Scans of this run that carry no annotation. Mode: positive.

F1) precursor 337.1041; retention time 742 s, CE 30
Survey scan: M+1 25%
# major, 25-100%
337.1038
# minor, 0-25%
306.1728, 161.8921, 313.9537, 156.9254, 247.8359, 192.9260, 56.9182

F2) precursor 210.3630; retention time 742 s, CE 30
# major, 25-100%
168.0763
# minor, 0-25%
125.9259, 161.8940, 174.0012, 98.9955

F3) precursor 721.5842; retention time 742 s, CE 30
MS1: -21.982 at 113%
# major, 25-100%
721.5811, 59.0610
# minor, 0-25%
699.2561, 678.3967, 581.7644, 306.9449, 627.0782, 264.8690, 138.9813, 130.9734, 102.9346

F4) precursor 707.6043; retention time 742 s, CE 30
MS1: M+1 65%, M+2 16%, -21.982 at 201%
# major, 25-100%
707.6041
# minor, 0-25%
181.9842, 221.8688, 580.6716, 157.0867, 60.0288, 537.6809

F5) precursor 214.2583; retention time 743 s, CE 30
# major, 25-100%
210.1798, 191.0236
# minor, 0-25%
210.1921, 161.1327, 69.0629, 138.8250, 50.0636

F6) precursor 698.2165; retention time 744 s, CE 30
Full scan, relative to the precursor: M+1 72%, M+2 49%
# major, 25-100%
359.0274, 73.0472, 291.8844, 91.0577, 299.0624, 429.6662, 329.6689, 64.0642

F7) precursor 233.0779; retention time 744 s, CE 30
# major, 25-100%
233.0779
# minor, 0-25%
133.1365, 91.4799, 81.1777, 102.1852, 58.0133, 145.2895, 90.7045, 77.7652, 116.6627

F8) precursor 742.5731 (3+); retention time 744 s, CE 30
# major, 25-100%
184.0730
# minor, 0-25%
302.5589

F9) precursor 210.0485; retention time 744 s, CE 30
# major, 25-100%
168.0764
# minor, 0-25%
193.1333, 117.9951, 87.0446, 61.0157, 57.9158

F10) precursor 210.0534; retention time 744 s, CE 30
# major, 25-100%
168.0765, 193.1330
# minor, 0-25%
59.0498, 161.8945, 89.0019, 93.0038, 123.8729, 51.0018

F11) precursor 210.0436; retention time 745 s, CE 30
# major, 25-100%
168.0764, 59.0497
# minor, 0-25%
166.9667, 53.0471

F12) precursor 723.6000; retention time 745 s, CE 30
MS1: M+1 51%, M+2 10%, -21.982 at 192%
# major, 25-100%
723.5991
# minor, 0-25%
495.2657, 60.0813, 59.0609, 584.4834, 227.1885, 551.3287, 717.9545, 89.0600, 182.9174, 71.0101, 93.0532

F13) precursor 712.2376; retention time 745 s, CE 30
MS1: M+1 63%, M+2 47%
# major, 25-100%
210.9194, 118.0500
# minor, 0-25%
73.0473, 91.0576, 210.9074, 285.0103, 359.0283, 591.3991, 227.8330, 158.1149, 389.9235

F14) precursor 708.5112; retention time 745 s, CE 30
# major, 25-100%
495.2646, 551.3278
# minor, 0-25%
699.0856, 439.2023, 607.3909, 246.2635, 163.9416, 69.0188, 448.3467, 439.9109, 169.0914, 342.4132, 235.1939, 128.0152, 258.1029, 63.0897, 186.8087, 138.9306, 126.1591, 63.9052, 124.1409

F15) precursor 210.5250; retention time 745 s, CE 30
# major, 25-100%
168.0764, 128.0189
# minor, 0-25%
96.8625

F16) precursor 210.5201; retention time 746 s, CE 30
# major, 25-100%
168.0765, 128.0191, 149.0594, 193.1330, 106.1223, 71.0853, 88.8924, 161.9182, 208.0684, 148.9849

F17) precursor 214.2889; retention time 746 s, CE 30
# major, 25-100%
191.0234
# minor, 0-25%
154.1220, 181.8858, 80.9235, 174.9738

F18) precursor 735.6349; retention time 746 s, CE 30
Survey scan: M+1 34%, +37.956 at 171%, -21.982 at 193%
# major, 25-100%
735.6354, 184.0730
# minor, 0-25%
699.0508, 185.0765, 73.8936, 69.0453, 61.9925, 61.0424, 245.8278, 462.8370, 412.4722, 254.7828, 257.1260

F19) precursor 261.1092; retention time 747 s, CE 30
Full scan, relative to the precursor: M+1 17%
# major, 25-100%
261.1095
# minor, 0-25%
70.0164, 62.9824, 113.1270, 55.0081, 70.8981, 98.9299

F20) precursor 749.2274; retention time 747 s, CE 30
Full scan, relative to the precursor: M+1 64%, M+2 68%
# major, 25-100%
83.0607
# minor, 0-25%
85.0765, 699.8519, 600.5252, 386.3306, 409.7562, 234.1643, 61.9923, 56.0180

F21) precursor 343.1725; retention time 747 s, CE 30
# major, 25-100%
163.0751, 211.8766, 343.1723, 105.0335, 301.1248, 283.1145, 241.0675
# minor, 0-25%
211.0938, 211.8629, 88.0780, 223.1197, 241.9007, 121.1293

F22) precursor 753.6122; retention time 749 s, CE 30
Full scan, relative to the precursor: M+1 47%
# major, 25-100%
184.0729
# minor, 0-25%
86.0968

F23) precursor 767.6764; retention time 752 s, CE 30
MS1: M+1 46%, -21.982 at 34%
# major, 25-100%
83.0608
# minor, 0-25%
184.0728, 384.3257, 386.3412

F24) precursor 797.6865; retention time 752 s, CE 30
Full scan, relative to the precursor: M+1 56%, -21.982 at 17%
# major, 25-100%
97.0762
# minor, 0-25%
184.0728, 185.0764

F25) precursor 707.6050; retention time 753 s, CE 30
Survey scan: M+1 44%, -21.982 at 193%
# major, 25-100%
707.6042
# minor, 0-25%
616.2191, 284.9713, 441.1559, 70.9986, 73.9681

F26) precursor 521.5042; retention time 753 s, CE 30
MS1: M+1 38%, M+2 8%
# major, 25-100%
521.5029, 69.0452, 211.1725
# minor, 0-25%
75.0265, 493.4177, 354.7857, 406.2636, 331.3188, 148.8533, 139.9525, 57.9436, 167.9086, 157.8505

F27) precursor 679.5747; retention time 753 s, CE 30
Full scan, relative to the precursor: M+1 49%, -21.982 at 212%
# major, 25-100%
679.5726, 100.1122
# minor, 0-25%
397.3781, 381.3826, 364.3571, 161.8723, 284.9397, 401.4453, 617.3690, 594.5529, 60.8985, 56.9245, 140.8945, 263.3302, 440.8989, 147.8490

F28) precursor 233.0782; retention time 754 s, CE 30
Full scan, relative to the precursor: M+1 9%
# major, 25-100%
233.0777, 87.1229, 51.0248
# minor, 0-25%
161.9924, 77.0269

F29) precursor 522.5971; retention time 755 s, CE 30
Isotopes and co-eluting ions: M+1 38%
# major, 25-100%
522.5960
# minor, 0-25%
69.0453, 111.0562, 64.8907

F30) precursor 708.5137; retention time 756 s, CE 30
# major, 25-100%
495.2639, 551.3279
# minor, 0-25%
439.2038, 607.3898, 699.6259, 495.3010, 462.7750, 291.2545, 402.8489, 632.8589, 189.9862, 233.1007, 553.9104, 182.1324, 99.0611, 158.0243, 109.0044, 55.9532, 112.8468, 81.9804

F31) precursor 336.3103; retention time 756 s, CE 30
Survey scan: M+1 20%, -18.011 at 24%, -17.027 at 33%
# major, 25-100%
89.0600, 151.0963, 161.9910, 281.9323
# minor, 0-25%
118.1520, 57.0705, 87.9806, 74.0502

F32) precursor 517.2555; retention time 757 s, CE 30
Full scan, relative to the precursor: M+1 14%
# major, 25-100%
517.2541
# minor, 0-25%
467.1737, 307.9272, 370.3667, 263.1516, 64.9473, 100.1358, 364.9547, 220.2226, 72.0095, 314.1302, 100.1101, 119.1606

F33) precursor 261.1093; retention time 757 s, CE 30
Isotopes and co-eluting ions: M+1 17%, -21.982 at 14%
# major, 25-100%
261.1091
# minor, 0-25%
173.0809, 74.0201, 162.8623, 163.1304

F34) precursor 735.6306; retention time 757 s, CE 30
# major, 25-100%
184.0730
# minor, 0-25%
185.0765, 86.0968, 210.2626, 735.6349

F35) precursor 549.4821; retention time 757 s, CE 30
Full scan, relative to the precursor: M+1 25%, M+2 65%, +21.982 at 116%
# major, 25-100%
210.2530, 549.4797, 69.0453
# minor, 0-25%
210.2662, 93.0368, 75.0265, 307.0555, 157.0983, 161.8761, 489.0931, 72.0851, 100.9907, 158.8604, 227.0388, 75.9367

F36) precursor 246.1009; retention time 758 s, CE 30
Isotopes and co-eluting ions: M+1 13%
# major, 25-100%
84.9601, 125.9862
# minor, 0-25%
144.8806, 59.0809, 64.8980, 164.9634

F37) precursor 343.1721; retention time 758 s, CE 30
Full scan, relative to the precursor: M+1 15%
# major, 25-100%
163.0747, 343.1719, 105.0336, 301.1251, 283.1147, 241.0674
# minor, 0-25%
96.0548, 240.2320, 212.9044, 213.1085, 100.0648

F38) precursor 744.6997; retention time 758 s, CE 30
# major, 25-100%
184.0729
# minor, 0-25%
59.0610, 212.1685, 384.3246, 386.3414, 86.0969, 60.0814

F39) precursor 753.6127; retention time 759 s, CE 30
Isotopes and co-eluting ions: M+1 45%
# major, 25-100%
184.0730
# minor, 0-25%
86.0968

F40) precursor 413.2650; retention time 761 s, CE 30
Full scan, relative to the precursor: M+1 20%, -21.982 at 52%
# major, 25-100%
58.9086, 109.8766, 329.0656, 164.1879, 402.7413, 380.8947, 368.6645, 62.0613, 149.0228, 366.2674

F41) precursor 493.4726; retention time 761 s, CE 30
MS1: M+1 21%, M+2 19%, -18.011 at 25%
# major, 25-100%
493.4722, 210.2390, 69.0452
# minor, 0-25%
210.2273, 210.2193, 93.0368, 326.8214, 75.0264, 178.9524, 434.9895, 72.1006

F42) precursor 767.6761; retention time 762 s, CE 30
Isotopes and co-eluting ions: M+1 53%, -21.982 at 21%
# major, 25-100%
83.0607
# minor, 0-25%
184.0727, 386.3411, 699.5412, 384.3248

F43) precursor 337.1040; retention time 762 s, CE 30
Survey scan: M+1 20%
# major, 25-100%
337.1037
# minor, 0-25%
215.8908, 221.0179, 248.8994

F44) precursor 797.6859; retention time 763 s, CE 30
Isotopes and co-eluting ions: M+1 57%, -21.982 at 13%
# major, 25-100%
97.0762
# minor, 0-25%
184.0730

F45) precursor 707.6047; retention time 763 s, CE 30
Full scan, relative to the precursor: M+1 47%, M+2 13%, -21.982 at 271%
# major, 25-100%
707.6043
# minor, 0-25%
211.1740, 90.0726, 602.2226, 175.1394, 691.6036, 115.1300, 53.9011, 72.1039, 152.9274, 86.9966, 107.0439

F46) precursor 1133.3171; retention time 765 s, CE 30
# major, 25-100%
299.0611, 359.0274, 355.0690, 285.0088, 91.0576, 167.0550, 360.0271, 356.0690, 225.0423, 149.0446, 239.0944, 300.0611, 286.0094
# minor, 0-25%
223.0631, 344.9754, 114.0732, 281.0504, 221.0837, 418.9929, 341.0164, 268.9778, 415.0357, 342.0187, 342.9952, 461.9507, 400.9810, 227.0220, 962.7051

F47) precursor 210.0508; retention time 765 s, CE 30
# major, 25-100%
168.0763
# minor, 0-25%
86.9959, 165.8484, 188.1244, 90.8663

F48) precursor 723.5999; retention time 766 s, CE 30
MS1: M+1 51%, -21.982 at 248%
# major, 25-100%
723.5992
# minor, 0-25%
210.9195, 495.2657, 146.9815, 59.0610, 60.0813, 551.3271, 708.3502, 392.9076, 117.0392

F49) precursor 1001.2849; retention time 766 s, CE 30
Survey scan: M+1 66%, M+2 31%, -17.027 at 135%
# major, 25-100%
73.0473, 355.0684, 91.0578, 285.0088, 359.0272, 299.0610, 360.0273, 356.0700, 384.3255, 286.0102, 167.0553
# minor, 0-25%
341.0186, 142.0607, 897.5472, 888.8987, 430.8348, 139.0084, 387.8483, 410.7313, 230.0308, 91.9217

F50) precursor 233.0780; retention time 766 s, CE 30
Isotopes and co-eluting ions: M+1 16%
# major, 25-100%
233.0784, 213.9259, 213.9117, 134.9439
# minor, 0-25%
106.8531, 64.0802, 103.1326, 221.2337, 80.9829, 79.0270

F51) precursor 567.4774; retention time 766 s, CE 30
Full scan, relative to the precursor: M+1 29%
# major, 25-100%
567.4857, 69.0452
# minor, 0-25%
549.4799, 161.9931, 93.0369, 225.7599, 307.8504, 195.9017, 64.0915, 109.1238, 253.7681, 81.8929

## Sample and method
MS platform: Thermo Q Exactive HF-X Orbitrap
Method: reversed phase C30, polarity switching
Run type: pooled QC
This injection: material: Blood (plasma); sample source: Plasma VLDL Fraction; chromatography: Reversed phase; Thermo Accucore C30 (150 x 2.1 mm, 2.6 µm); sec fraction: QC Pool
Study: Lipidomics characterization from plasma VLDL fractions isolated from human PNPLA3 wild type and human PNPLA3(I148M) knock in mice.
